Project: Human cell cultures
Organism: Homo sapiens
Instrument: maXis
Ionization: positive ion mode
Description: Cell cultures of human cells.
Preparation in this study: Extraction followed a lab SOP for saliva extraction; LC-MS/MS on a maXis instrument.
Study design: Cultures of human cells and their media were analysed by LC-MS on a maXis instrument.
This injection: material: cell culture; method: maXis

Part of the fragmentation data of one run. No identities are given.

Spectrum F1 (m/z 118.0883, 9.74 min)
118.086   100
118.121   30

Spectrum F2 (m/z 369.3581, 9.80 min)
369.355   100
237.111   26
201.163   14
135.968   14
238.112   13
181.092   13
244.216   13
133.103   12
203.181   11
132.095   10
137.060   10
135.073   10
227.180   10
234.221   9
161.132   8
289.285   8
367.186   8
125.129   7
215.987   7
294.216   6
349.266   6
236.240   4

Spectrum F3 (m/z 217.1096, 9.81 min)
173.992   100

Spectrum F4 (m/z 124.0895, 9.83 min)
124.087   100
81.858   5

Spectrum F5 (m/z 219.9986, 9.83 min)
173.991   100
90.977   72
161.978   25
116.973   20
186.098   19

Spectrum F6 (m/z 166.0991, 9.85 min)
166.097   100
85.044   34
125.076   23
124.084   21
120.084   18
148.087   16
124.134   3

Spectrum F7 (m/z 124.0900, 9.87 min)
124.087   100
118.039   4

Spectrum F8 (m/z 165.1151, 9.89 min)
165.116   100
124.085   18
125.083   12
120.079   12
147.047   12
147.930   11
148.090   11

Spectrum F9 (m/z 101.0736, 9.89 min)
101.071   100
83.082   10

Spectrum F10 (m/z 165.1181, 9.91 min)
165.116   100
124.087   40
148.086   25
125.088   14

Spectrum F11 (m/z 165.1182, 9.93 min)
124.094   100
107.054   98
107.067   78
123.051   55

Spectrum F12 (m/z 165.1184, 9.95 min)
148.081   100
125.090   96
107.063   91
150.957   84
120.086   76
124.081   40

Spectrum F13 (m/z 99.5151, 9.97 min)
97.012   100
89.005   53
98.008   44
87.010   40
88.006   38
79.017   36
78.001   33

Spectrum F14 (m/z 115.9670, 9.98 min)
115.965   100
92.954   10
98.991   9

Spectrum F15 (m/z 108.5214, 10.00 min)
98.016   100
87.001   51
99.094   9
99.902   8
87.088   7

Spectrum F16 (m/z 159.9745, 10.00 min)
141.959   100
142.980   39
114.956   29
113.965   29
117.956   27
115.964   25
126.961   24
148.979   24
97.965   23
139.998   23
128.951   22
124.957   22
132.984   21
116.970   20
117.069   18
130.962   18
96.932   18
84.938   17
99.938   16
135.966   15
117.980   13
118.946   12

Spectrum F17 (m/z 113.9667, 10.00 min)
113.964   100
102.020   16
108.961   12
90.956   10

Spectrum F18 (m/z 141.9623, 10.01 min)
113.963   100
115.970   69
114.940   67
89.941   52
90.953   48
100.942   40
110.955   37
125.957   36
101.938   35
116.976   33
116.951   25
139.987   25
113.898   16

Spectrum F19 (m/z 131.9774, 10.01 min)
113.967   100
131.978   77
100.012   12
111.036   9
116.970   9
86.099   7
125.964   5
114.961   5
114.934   4
